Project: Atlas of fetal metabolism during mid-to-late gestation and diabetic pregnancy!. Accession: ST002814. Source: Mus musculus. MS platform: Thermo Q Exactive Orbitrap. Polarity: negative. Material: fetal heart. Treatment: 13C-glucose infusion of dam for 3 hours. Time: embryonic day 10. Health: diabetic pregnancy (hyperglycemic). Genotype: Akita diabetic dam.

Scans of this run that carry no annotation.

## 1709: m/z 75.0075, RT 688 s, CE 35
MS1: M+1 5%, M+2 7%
mz 64.9220 intensity 148; mz 72.9918 intensity 540; mz 75.0075 intensity 10000

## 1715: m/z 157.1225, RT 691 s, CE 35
mz 74.9927 intensity 720; mz 90.9701 intensity 10000; mz 113.0596 intensity 458; mz 157.1224 intensity 6104

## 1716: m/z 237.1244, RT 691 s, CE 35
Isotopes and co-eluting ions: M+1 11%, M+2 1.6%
mz 59.0125 intensity 619; mz 61.9871 intensity 363; mz 64.0717 intensity 297; mz 78.9578 intensity 1882; mz 94.9796 intensity 457; mz 158.8927 intensity 437; mz 166.0535 intensity 3545; mz 193.1336 intensity 1930; mz 200.8996 intensity 721; mz 218.9106 intensity 1231; mz 237.1242 intensity 10000

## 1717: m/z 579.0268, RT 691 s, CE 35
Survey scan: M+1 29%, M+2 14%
mz 78.9577 intensity 9917; mz 96.9684 intensity 3198; mz 111.0189 intensity 6499; mz 158.9244 intensity 10000; mz 192.9898 intensity 981; mz 211.0009 intensity 771; mz 254.9908 intensity 2223; mz 272.9572 intensity 2727; mz 290.9667 intensity 658; mz 305.0180 intensity 1792; mz 323.0294 intensity 2128; mz 384.9837 intensity 2319; mz 402.9951 intensity 2930

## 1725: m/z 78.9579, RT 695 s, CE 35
mz 78.9175 intensity 221; mz 78.9578 intensity 10000

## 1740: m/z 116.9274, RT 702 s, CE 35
mz 59.0125 intensity 312; mz 60.9918 intensity 4102; mz 72.9685 intensity 1547; mz 73.0282 intensity 2595; mz 74.9924 intensity 1727; mz 99.9244 intensity 1385; mz 116.9273 intensity 10000

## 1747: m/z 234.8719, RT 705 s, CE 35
mz 78.9578 intensity 678; mz 147.0441 intensity 745; mz 156.8941 intensity 695; mz 216.9153 intensity 694; mz 220.1465 intensity 8340; mz 220.1678 intensity 421; mz 234.8720 intensity 10000

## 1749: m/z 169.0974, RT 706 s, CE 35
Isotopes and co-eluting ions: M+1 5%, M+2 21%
mz 89.9283 intensity 933; mz 125.0958 intensity 1139; mz 169.0975 intensity 10000

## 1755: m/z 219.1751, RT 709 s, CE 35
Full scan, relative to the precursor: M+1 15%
mz 78.9577 intensity 55; mz 219.1750 intensity 10000

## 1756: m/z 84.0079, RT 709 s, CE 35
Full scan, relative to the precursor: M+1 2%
mz 63.0155 intensity 10000; mz 67.0142 intensity 9214

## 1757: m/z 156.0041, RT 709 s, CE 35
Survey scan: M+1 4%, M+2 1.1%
mz 68.0241 intensity 10000; mz 112.0141 intensity 1490

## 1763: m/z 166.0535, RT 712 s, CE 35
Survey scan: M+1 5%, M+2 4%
mz 79.9560 intensity 2920; mz 80.9638 intensity 243; mz 122.0235 intensity 293; mz 166.0533 intensity 10000

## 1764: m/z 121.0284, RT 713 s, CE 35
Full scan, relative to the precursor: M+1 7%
mz 54.0623 intensity 148; mz 82.0421 intensity 177; mz 93.0332 intensity 923; mz 94.9917 intensity 2123; mz 121.0283 intensity 10000

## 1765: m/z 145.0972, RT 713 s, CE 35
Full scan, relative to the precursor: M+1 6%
mz 56.9945 intensity 949; mz 60.9917 intensity 89; mz 83.0489 intensity 136; mz 99.0413 intensity 122; mz 100.9844 intensity 210; mz 101.0594 intensity 186; mz 124.9552 intensity 69; mz 145.0972 intensity 10000

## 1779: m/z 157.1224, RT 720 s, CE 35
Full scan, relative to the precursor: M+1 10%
mz 74.9924 intensity 736; mz 90.9701 intensity 8306; mz 113.0594 intensity 440; mz 157.1225 intensity 10000

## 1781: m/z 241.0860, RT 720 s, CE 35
mz 109.0393 intensity 1024; mz 145.0972 intensity 10000; mz 153.0294 intensity 670; mz 225.0248 intensity 575

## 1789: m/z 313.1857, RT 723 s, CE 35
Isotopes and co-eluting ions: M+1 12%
mz 145.0972 intensity 10000

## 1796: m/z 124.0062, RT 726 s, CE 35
mz 79.9558 intensity 1998; mz 124.0061 intensity 10000

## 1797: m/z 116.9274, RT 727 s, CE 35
mz 60.9918 intensity 1215; mz 72.9684 intensity 446; mz 73.0282 intensity 651; mz 74.9924 intensity 466; mz 99.9245 intensity 1757; mz 116.9274 intensity 10000

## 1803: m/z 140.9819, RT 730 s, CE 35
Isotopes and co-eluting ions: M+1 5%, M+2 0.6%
mz 74.9925 intensity 2285; mz 78.9577 intensity 264; mz 112.9869 intensity 5254; mz 140.9818 intensity 10000

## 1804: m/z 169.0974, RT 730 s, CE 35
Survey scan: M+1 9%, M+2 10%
mz 125.0960 intensity 1125; mz 169.0971 intensity 10000

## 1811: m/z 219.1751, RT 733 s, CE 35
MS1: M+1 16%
mz 145.0972 intensity 56; mz 145.9762 intensity 52; mz 157.0128 intensity 53; mz 215.0344 intensity 145; mz 219.1751 intensity 10000

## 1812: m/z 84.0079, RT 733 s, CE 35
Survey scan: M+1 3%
mz 58.6211 intensity 10000

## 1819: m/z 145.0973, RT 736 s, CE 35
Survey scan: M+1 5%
mz 56.9945 intensity 674; mz 60.9919 intensity 79; mz 83.0486 intensity 62; mz 100.9245 intensity 67; mz 100.9843 intensity 80; mz 101.0594 intensity 100; mz 122.8447 intensity 54; mz 145.0972 intensity 10000

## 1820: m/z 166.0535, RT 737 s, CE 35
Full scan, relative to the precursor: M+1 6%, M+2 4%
mz 79.9561 intensity 3398; mz 80.9639 intensity 265; mz 122.0237 intensity 616; mz 166.0534 intensity 10000

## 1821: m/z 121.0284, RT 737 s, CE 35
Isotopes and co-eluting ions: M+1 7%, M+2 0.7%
mz 93.0331 intensity 545; mz 94.9919 intensity 2583; mz 121.0284 intensity 10000

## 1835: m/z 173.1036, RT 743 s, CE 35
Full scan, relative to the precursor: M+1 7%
mz 131.0815 intensity 10000; mz 154.9464 intensity 1094; mz 154.9590 intensity 626; mz 173.1036 intensity 582

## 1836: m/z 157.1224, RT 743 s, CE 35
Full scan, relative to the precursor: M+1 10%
mz 74.9925 intensity 750; mz 90.9701 intensity 9741; mz 113.0596 intensity 593; mz 157.1225 intensity 10000

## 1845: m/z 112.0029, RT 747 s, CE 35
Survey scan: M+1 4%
mz 68.0127 intensity 263; mz 84.0079 intensity 1550; mz 112.0029 intensity 10000

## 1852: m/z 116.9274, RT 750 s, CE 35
mz 59.0126 intensity 134; mz 60.9918 intensity 1456; mz 72.9684 intensity 465; mz 73.0282 intensity 634; mz 74.9925 intensity 709; mz 90.9701 intensity 117; mz 99.0071 intensity 92; mz 99.9246 intensity 1730; mz 116.9273 intensity 10000

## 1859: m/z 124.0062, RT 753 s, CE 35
mz 53.6470 intensity 3721; mz 54.7903 intensity 2839; mz 55.5219 intensity 2913; mz 66.7982 intensity 3323; mz 75.6896 intensity 3506; mz 115.4107 intensity 4299; mz 124.0061 intensity 10000

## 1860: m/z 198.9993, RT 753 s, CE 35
mz 58.9926 intensity 2401; mz 67.0176 intensity 715; mz 67.0289 intensity 534; mz 68.9945 intensity 2798; mz 111.0077 intensity 881; mz 111.0188 intensity 522; mz 128.9957 intensity 10000; mz 146.9865 intensity 1588; mz 180.9433 intensity 703

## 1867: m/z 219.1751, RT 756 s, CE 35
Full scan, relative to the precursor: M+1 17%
mz 219.0970 intensity 89; mz 219.1298 intensity 122; mz 219.1750 intensity 10000; mz 219.2100 intensity 144; mz 219.2655 intensity 124

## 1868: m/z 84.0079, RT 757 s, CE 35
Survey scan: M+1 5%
mz 70.6313 intensity 10000; mz 70.6567 intensity 9863

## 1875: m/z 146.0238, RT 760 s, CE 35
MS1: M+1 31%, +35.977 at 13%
mz 55.0565 intensity 5659; mz 57.5579 intensity 5781; mz 58.6643 intensity 6187; mz 70.4876 intensity 7109; mz 87.0077 intensity 8613; mz 89.3268 intensity 6611; mz 91.2454 intensity 10000; mz 95.7187 intensity 6279; mz 127.0608 intensity 8960

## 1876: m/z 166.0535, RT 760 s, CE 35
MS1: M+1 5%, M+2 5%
mz 79.9560 intensity 3486; mz 80.9639 intensity 300; mz 166.0533 intensity 10000

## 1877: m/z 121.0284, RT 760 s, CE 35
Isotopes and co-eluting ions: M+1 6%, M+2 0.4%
mz 93.0333 intensity 774; mz 94.9916 intensity 3181; mz 121.0284 intensity 10000

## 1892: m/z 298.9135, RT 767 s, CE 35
mz 214.9133 intensity 2015; mz 232.9244 intensity 1234; mz 280.9030 intensity 10000; mz 298.9141 intensity 1691

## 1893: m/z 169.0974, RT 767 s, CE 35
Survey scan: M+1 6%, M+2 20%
mz 65.0710 intensity 739; mz 125.0961 intensity 1892; mz 167.0232 intensity 767; mz 169.0973 intensity 10000

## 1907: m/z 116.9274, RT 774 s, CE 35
mz 60.9918 intensity 1531; mz 70.0949 intensity 70; mz 71.0126 intensity 68; mz 71.0490 intensity 106; mz 72.9684 intensity 616; mz 73.0282 intensity 1064; mz 74.9924 intensity 709; mz 90.9698 intensity 153; mz 99.0079 intensity 70; mz 99.9245 intensity 1639; mz 116.9273 intensity 10000

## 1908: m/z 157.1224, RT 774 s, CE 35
mz 74.9924 intensity 883; mz 90.9701 intensity 10000; mz 113.0597 intensity 425; mz 157.1224 intensity 8584

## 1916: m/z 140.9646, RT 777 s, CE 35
mz 74.9925 intensity 10000; mz 78.9576 intensity 552

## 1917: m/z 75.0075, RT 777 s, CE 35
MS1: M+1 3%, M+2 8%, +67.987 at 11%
mz 52.1140 intensity 147; mz 54.5501 intensity 132; mz 56.1934 intensity 147; mz 56.6299 intensity 154; mz 72.9917 intensity 500; mz 75.0075 intensity 10000

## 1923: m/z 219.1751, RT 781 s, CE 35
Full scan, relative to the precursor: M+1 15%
mz 219.0806 intensity 90; mz 219.1020 intensity 58; mz 219.1404 intensity 116; mz 219.1750 intensity 10000; mz 219.2201 intensity 107; mz 219.2603 intensity 122

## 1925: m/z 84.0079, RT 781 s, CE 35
mz 52.1610 intensity 10000; mz 54.4120 intensity 8765

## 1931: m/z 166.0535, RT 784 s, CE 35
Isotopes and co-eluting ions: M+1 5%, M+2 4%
mz 79.9560 intensity 3333; mz 80.9639 intensity 321; mz 166.0533 intensity 10000

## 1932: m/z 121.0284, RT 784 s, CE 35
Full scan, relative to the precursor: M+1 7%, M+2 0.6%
mz 60.0052 intensity 213; mz 93.0331 intensity 785; mz 94.9918 intensity 3787; mz 121.0283 intensity 10000

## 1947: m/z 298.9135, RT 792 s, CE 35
mz 214.9131 intensity 1787; mz 232.9236 intensity 1246; mz 280.9032 intensity 10000; mz 298.9130 intensity 1997

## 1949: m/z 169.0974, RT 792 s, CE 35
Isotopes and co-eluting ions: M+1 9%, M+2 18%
mz 50.0445 intensity 640; mz 64.0080 intensity 702; mz 71.0124 intensity 1349; mz 98.1200 intensity 763; mz 125.0958 intensity 1854; mz 169.0972 intensity 10000

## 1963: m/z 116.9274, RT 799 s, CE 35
mz 59.0125 intensity 210; mz 60.9918 intensity 3030; mz 72.9685 intensity 1112; mz 73.0281 intensity 1409; mz 74.9925 intensity 1426; mz 90.9701 intensity 248; mz 99.9246 intensity 1531; mz 116.9274 intensity 10000

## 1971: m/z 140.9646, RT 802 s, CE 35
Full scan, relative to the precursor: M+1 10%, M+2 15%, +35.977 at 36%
mz 74.9925 intensity 10000

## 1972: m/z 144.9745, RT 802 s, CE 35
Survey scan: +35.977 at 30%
mz 56.9945 intensity 10000; mz 60.9918 intensity 1226; mz 74.9627 intensity 652; mz 76.0106 intensity 486; mz 83.0487 intensity 753; mz 99.0412 intensity 674; mz 100.9843 intensity 2368; mz 101.0596 intensity 1421; mz 136.8206 intensity 584

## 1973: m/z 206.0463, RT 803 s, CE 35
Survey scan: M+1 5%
mz 79.9561 intensity 937; mz 118.0287 intensity 1230; mz 166.0535 intensity 10000

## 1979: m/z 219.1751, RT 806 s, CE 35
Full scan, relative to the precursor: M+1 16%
mz 78.9577 intensity 56; mz 219.1751 intensity 10000

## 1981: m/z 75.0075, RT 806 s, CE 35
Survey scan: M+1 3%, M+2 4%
mz 56.2031 intensity 160; mz 61.8808 intensity 158; mz 64.0245 intensity 161; mz 72.9918 intensity 522; mz 73.0287 intensity 203; mz 75.0075 intensity 10000

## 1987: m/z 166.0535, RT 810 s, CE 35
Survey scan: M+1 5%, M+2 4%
mz 79.9561 intensity 3345; mz 80.9639 intensity 257; mz 166.0534 intensity 10000

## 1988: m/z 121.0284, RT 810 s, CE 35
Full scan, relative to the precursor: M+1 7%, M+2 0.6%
mz 88.9124 intensity 284; mz 93.0332 intensity 888; mz 94.9918 intensity 4929; mz 121.0284 intensity 10000

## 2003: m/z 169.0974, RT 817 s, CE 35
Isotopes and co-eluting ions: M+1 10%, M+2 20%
mz 52.0268 intensity 831; mz 75.9379 intensity 740; mz 81.1129 intensity 854; mz 125.0961 intensity 1597; mz 169.0971 intensity 10000

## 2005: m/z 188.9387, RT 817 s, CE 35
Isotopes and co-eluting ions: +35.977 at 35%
mz 55.0143 intensity 230; mz 56.9946 intensity 5205; mz 59.9840 intensity 1196; mz 99.0413 intensity 440; mz 114.9636 intensity 1191; mz 137.1195 intensity 306; mz 148.9610 intensity 2230; mz 162.9589 intensity 476; mz 188.9387 intensity 10000

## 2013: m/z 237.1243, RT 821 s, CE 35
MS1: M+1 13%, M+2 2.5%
mz 59.0125 intensity 460; mz 61.0282 intensity 453; mz 61.9868 intensity 324; mz 78.9578 intensity 825; mz 121.0282 intensity 467; mz 166.0535 intensity 3391; mz 193.1337 intensity 1490; mz 218.9094 intensity 897; mz 237.1242 intensity 10000
